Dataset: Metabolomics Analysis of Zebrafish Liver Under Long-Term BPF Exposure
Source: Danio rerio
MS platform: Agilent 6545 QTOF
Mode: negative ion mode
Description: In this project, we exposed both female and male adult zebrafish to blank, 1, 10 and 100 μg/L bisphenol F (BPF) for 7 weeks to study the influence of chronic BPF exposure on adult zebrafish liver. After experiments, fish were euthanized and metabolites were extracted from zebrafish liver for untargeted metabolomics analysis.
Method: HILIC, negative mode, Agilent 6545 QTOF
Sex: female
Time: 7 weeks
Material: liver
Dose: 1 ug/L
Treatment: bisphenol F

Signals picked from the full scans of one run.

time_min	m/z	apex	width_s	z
0.15	491.0	3.3e2	19	-
0.26	85.0	2.7e2	6	-
0.38	95.0	3.0e2	5	-
0.44	85.0	2.9e2	8	-
0.63	238.9	3.1e2	4	-
0.66	101.1	4.5e2	22	-
0.69	183.0	3.4e2	8	-
0.74	210.9	3.3e2	15	-
0.78	485.1	4.6e2	15	-
0.79	136.0	4.1e2	20	-
0.81	335.9	2.7e2	8	-
0.83	343.0	3.9e2	15	-
0.84	499.2	3.2e2	12	-
0.84	238.1	2.9e2	15	-
0.86	101.0	3.2e2	18	-
0.88	93.0	4.0e2	43	-
0.91	489.3	3.9e2	6	-
0.91	966.0	2.8e2	14	-
0.93	481.3	4.0e2	4	-
0.94	381.3	3.3e2	6	-
0.96	344.2	3.4e2	5	-
0.98	311.3	4.3e2	5	-
0.98	346.2	3.9e2	7	-
0.98	871.5	3.4e2	4	-
0.99	129.1	4.4e2	4	-
0.99	325.2	4.1e2	4	-
0.99	265.2	3.5e2	4	-
1.01	527.3	4.2e2	5	-
1.01	424.2	3.2e2	4	-
1.02	415.3	4.4e2	4	-
1.02	129.1	2.6e2	8	-
1.04	772.5	4.5e2	5	-
1.04	239.1	3.8e2	10	-
1.04	299.3	3.5e2	7	-
1.09	832.6	3.9e2	6	-
1.09	884.6	2.7e2	5	-
1.17	260.1	4.5e2	6	-
1.17	543.3	3.1e2	9	-
1.19	245.0	3.0e2	6	-
1.22	381.2	4.3e2	10	-
1.26	264.1	3.9e2	5	-
1.34	140.1	4.1e2	12	-
1.36	214.0	4.0e2	8	-
1.36	346.9	3.3e2	4	-
1.37	499.1	2.7e2	7	-
1.42	529.3	3.8e2	11	-
1.46	743.4	3.3e2	9	-
1.49	562.9	4.3e2	20	-
1.49	583.3	2.7e2	8	-
1.51	426.8	4.6e2	27	-
1.51	129.1	3.0e2	7	-
1.54	256.2	4.2e2	23	-
1.62	121.0	3.5e2	7	-
1.69	869.6	4.4e2	7	-
1.69	850.6	4.1e2	12	-
1.70	894.6	4.4e2	12	-
1.70	841.5	3.1e2	4	-
1.72	150.0	3.6e2	22	-
1.72	168.0	3.5e2	8	-
1.72	846.6	2.9e2	6	-
1.75	239.1	4.6e2	33	-
1.75	827.2	3.8e2	7	-
1.75	381.2	3.5e2	11	-
1.75	883.5	3.3e2	8	-
1.79	763.6	4.2e2	8	-
1.80	966.0	3.1e2	20	-
1.82	114.0	3.9e2	4	-
1.84	578.3	4.3e2	4	-
1.85	123.9	4.6e2	107	-
1.85	256.2	3.8e2	16	-
1.89	276.1	4.5e2	4	-
1.89	284.3	2.9e2	34	-
1.95	85.0	3.3e2	10	-
1.97	465.3	4.5e2	10	-
1.97	93.0	3.5e2	34	-
1.99	499.2	2.5e2	5	-
2.05	180.0	3.9e2	6	-
2.05	105.0	3.8e2	8	-
2.09	83.0	4.2e2	5	-
2.10	85.0	4.1e2	13	-
2.10	485.1	3.2e2	25	-
2.17	150.0	3.7e2	8	-
2.19	161.0	3.9e2	7	-
2.19	232.9	3.9e2	36	-
2.19	256.2	3.8e2	23	-
2.19	238.1	3.8e2	20	-
2.20	105.9	3.2e2	23	-
2.22	89.0	3.9e2	41	-
2.22	339.2	3.1e2	25	-
2.22	205.0	3.0e2	6	-
2.24	127.0	4.1e2	7	-
2.27	323.1	4.6e2	8	-
2.32	105.9	3.1e2	28	-
2.38	208.0	4.0e2	7	-
2.38	256.2	3.6e2	16	-
2.38	224.5	3.5e2	12	-
2.38	173.0	2.4e2	16	-
2.43	101.0	4.4e2	24	-
2.43	162.0	3.6e2	13	-
2.43	485.1	3.1e2	6	-
